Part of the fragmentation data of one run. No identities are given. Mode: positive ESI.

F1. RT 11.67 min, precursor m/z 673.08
small, below 10%: 81.15, 83.17, 85.11, 91.13, 95.18, 97.12, 97.20, 109.21, 123.24, 127.16, 145.19, 163.22, 173.55. medium, 10-50%: 239.47, 314.59, 331.61, 332.62. large, above 50% of base peak: 313.58.

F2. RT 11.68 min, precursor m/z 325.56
small, below 10%: 95.18, 109.21, 111.15, 115.15, 153.21, 181.23, 181.30, 191.30, 210.33, 219.32, 284.48, 293.50, 325.52. medium, 10-50%: 238.35, 269.41, 293.47. large, above 50% of base peak: 209.32, 237.35.

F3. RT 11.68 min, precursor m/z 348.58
medium, 10-50%: 83.17, 97.20, 125.18, 125.22, 143.25, 147.23, 157.24, 157.28, 189.30, 317.51. large, above 50% of base peak: 69.14, 111.19, 129.22, 143.21, 175.27, 203.33.

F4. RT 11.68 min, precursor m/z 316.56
small, below 10%: 69.14, 81.15, 95.18, 107.19, 109.21, 115.15, 121.22, 133.23, 149.28, 203.38, 252.42, 270.45, 285.43. medium, 10-50%: 239.44, 249.43, 268.46. large, above 50% of base peak: 267.46.

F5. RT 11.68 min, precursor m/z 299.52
small, below 10%: 57.09, 93.16, 109.21. medium, 10-50%: 81.15, 95.14, 95.18, 107.19, 133.23, 147.26, 203.38, 231.40, 239.44, 281.49, 283.47. large, above 50% of base peak: 249.43, 267.46.

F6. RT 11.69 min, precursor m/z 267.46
small, below 10%: 55.07. medium, 10-50%: 57.09, 67.12, 81.15, 95.18, 107.19, 109.21, 119.20, 133.23, 137.23, 189.35, 207.38, 217.37, 239.44, 249.43. large, above 50% of base peak: 235.40, 267.46.

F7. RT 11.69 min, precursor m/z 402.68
small, below 10%: 81.15, 109.21, 179.28. medium, 10-50%: 95.18, 121.22, 135.25, 193.31, 257.45, 276.48, 289.50, 303.50, 322.53, 335.55, 353.58, 402.74. large, above 50% of base peak: 275.47, 321.52.

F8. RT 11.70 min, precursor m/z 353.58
medium, 10-50%: 81.15, 95.18, 107.19, 119.20, 123.20, 135.25, 137.23, 271.44, 275.47, 277.49, 289.47. large, above 50% of base peak: 121.22, 303.50, 321.52, 353.54, 353.58.

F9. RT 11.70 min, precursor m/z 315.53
small, below 10%: 81.15, 95.18, 97.16, 109.21, 113.17, 121.22, 125.18, 163.31, 187.33, 233.38, 270.45. medium, 10-50%: 181.34, 223.39, 251.41, 267.46. large, above 50% of base peak: 269.44.

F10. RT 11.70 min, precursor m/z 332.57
small, below 10%: 115.15, 121.22, 125.18, 164.31, 165.22, 188.34, 224.39, 234.39, 256.45, 271.45. medium, 10-50%: 181.34, 182.34, 251.41, 269.44, 284.48. large, above 50% of base peak: 252.42, 270.45.

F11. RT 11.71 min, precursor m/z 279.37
small, below 10%: 67.12, 81.15, 95.18, 107.19, 109.21, 121.22, 135.25, 149.17, 159.27, 179.28, 219.36, 219.39, 247.41, 279.51. medium, 10-50%: 201.25, 219.27, 279.47. large, above 50% of base peak: 279.37.

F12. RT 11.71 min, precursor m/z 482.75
small, below 10%: 71.16, 85.19, 97.20, 107.19, 123.24, 173.54, 447.72. medium, 10-50%: 81.15, 89.15, 95.18, 109.21, 133.22, 211.41, 283.46, 286.53, 303.55, 433.65. large, above 50% of base peak: 285.53.

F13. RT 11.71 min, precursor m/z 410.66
small, below 10%: 123.20, 161.26, 381.58, 395.64. medium, 10-50%: 95.18, 105.14, 109.21, 125.22, 163.24, 173.55, 215.34, 285.47, 345.55, 363.58, 377.61. large, above 50% of base peak: 149.21, 229.37.

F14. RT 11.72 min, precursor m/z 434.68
medium, 10-50%: 137.23, 399.61, 403.61. large, above 50% of base peak: 119.20, 133.23, 151.23, 165.25, 179.28, 183.28, 197.31, 211.34, 215.34, 229.37, 243.40, 385.58, 417.64, 434.65, 434.69.

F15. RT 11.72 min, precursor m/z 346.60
small, below 10%: 346.68. medium, 10-50%: 67.12, 81.15, 83.17, 95.18, 97.20, 123.24, 125.22, 127.24, 129.22, 173.29, 187.32, 201.35, 251.45, 297.50, 329.56. large, above 50% of base peak: 109.21.

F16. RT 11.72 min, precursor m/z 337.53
small, below 10%: 83.17, 95.18, 109.21, 119.20, 121.22, 133.23, 173.54, 245.40, 277.45, 277.49, 287.49, 305.48, 319.54, 337.57. medium, 10-50%: 305.51. large, above 50% of base peak: 337.53.

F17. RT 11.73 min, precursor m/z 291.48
small, below 10%: 146.85. medium, 10-50%: 57.13, 71.16, 85.19, 89.15, 93.16, 95.18, 107.19, 119.20, 147.23, 251.30, 259.43, 273.46, 291.45, 291.52. large, above 50% of base peak: 193.31, 263.43, 291.48.

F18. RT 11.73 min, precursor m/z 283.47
medium, 10-50%: 69.14, 81.15, 95.18, 107.19, 121.22, 123.24, 163.31, 165.33, 209.36, 223.39, 233.38, 283.47. large, above 50% of base peak: 109.21, 181.34, 251.41, 269.44.

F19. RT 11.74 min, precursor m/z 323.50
small, below 10%: 95.18, 109.21, 137.23, 209.36, 249.40, 323.54. medium, 10-50%: 165.25, 207.31, 264.43, 273.46, 283.47, 291.48, 292.45, 323.51. large, above 50% of base peak: 263.43, 291.45.

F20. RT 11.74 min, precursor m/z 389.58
medium, 10-50%: 115.15, 133.20, 133.23, 181.30, 205.29, 273.38, 290.47, 305.44, 314.49, 322.53, 329.50, 357.52, 357.56, 358.59, 389.58, 389.75. large, above 50% of base peak: 313.49, 389.62.

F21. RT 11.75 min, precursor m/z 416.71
medium, 10-50%: 81.15, 95.18, 107.19, 109.21, 111.19, 121.22, 271.47, 321.56, 331.56, 335.55, 416.66, 416.77. large, above 50% of base peak: 136.25, 289.50, 303.53, 349.58, 367.61, 416.80.

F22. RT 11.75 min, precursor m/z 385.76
small, below 10%: 69.14, 81.15, 86.15, 95.18, 107.19, 109.21, 119.20, 123.24, 133.23, 303.50, 305.48, 319.54, 337.54, 351.60, 385.58. medium, 10-50%: 325.65, 385.76. large, above 50% of base peak: 324.65.

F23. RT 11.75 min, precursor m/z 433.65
medium, 10-50%: 95.18, 123.20, 171.31, 173.55, 179.28, 183.28, 189.32, 207.34, 243.40, 357.56, 367.55, 385.58, 403.61, 417.64. large, above 50% of base peak: 151.23, 215.34.

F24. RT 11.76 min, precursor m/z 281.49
medium, 10-50%: 57.13, 67.12, 81.15, 93.16, 95.18, 107.19, 109.21, 121.22, 133.23, 137.20, 137.23, 147.26, 173.54, 231.40. large, above 50% of base peak: 249.43, 281.49.

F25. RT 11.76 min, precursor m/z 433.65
medium, 10-50%: 95.18, 107.19, 109.21, 121.22, 123.20, 179.28, 183.28, 193.31, 243.40, 385.58, 401.59, 417.64, 433.72. large, above 50% of base peak: 151.23, 215.34, 333.50, 433.65, 433.69.

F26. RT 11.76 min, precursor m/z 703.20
small, below 10%: 85.15, 87.13, 89.15, 95.18, 107.19, 117.21, 133.22, 146.23, 159.28, 165.26, 173.55, 199.31, 203.33, 299.46, 622.90. medium, 10-50%: 173.54, 703.20. large, above 50% of base peak: 145.23.

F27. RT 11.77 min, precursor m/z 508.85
medium, 10-50%: 81.15, 95.18, 107.19, 109.21, 121.22, 123.24, 135.25, 173.54, 219.43, 238.46, 312.57, 330.60, 441.66, 459.69, 473.72. large, above 50% of base peak: 237.46, 311.57, 329.60.

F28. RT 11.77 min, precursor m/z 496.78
medium, 10-50%: 81.15, 95.18, 107.19, 123.20, 369.57, 415.62, 429.65, 430.66, 461.75, 496.93. large, above 50% of base peak: 89.15, 109.21, 133.22, 197.39, 283.46, 447.68, 461.71, 479.74.

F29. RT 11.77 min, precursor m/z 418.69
medium, 10-50%: 83.17, 101.16, 147.26, 171.31, 173.54, 189.31, 193.31, 403.61. large, above 50% of base peak: 125.22, 129.18, 189.30, 203.33, 207.34, 239.40, 271.46, 371.55.

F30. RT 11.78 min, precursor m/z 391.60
small, below 10%: 119.20, 285.43, 359.58. medium, 10-50%: 71.16, 81.15, 95.18, 107.19, 121.22, 125.22, 167.20, 173.55, 299.46, 313.49, 343.53, 359.54, 391.60. large, above 50% of base peak: 149.17, 391.63.

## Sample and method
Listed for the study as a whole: Synechococcus, environmental samples
MS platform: Orbitrap ID-X
Extract: PPL solid-phase extraction
Method: Orbitrap ID-X, positive mode, MS2
Title: DOM Interlab-LCMS 2021 - lab13
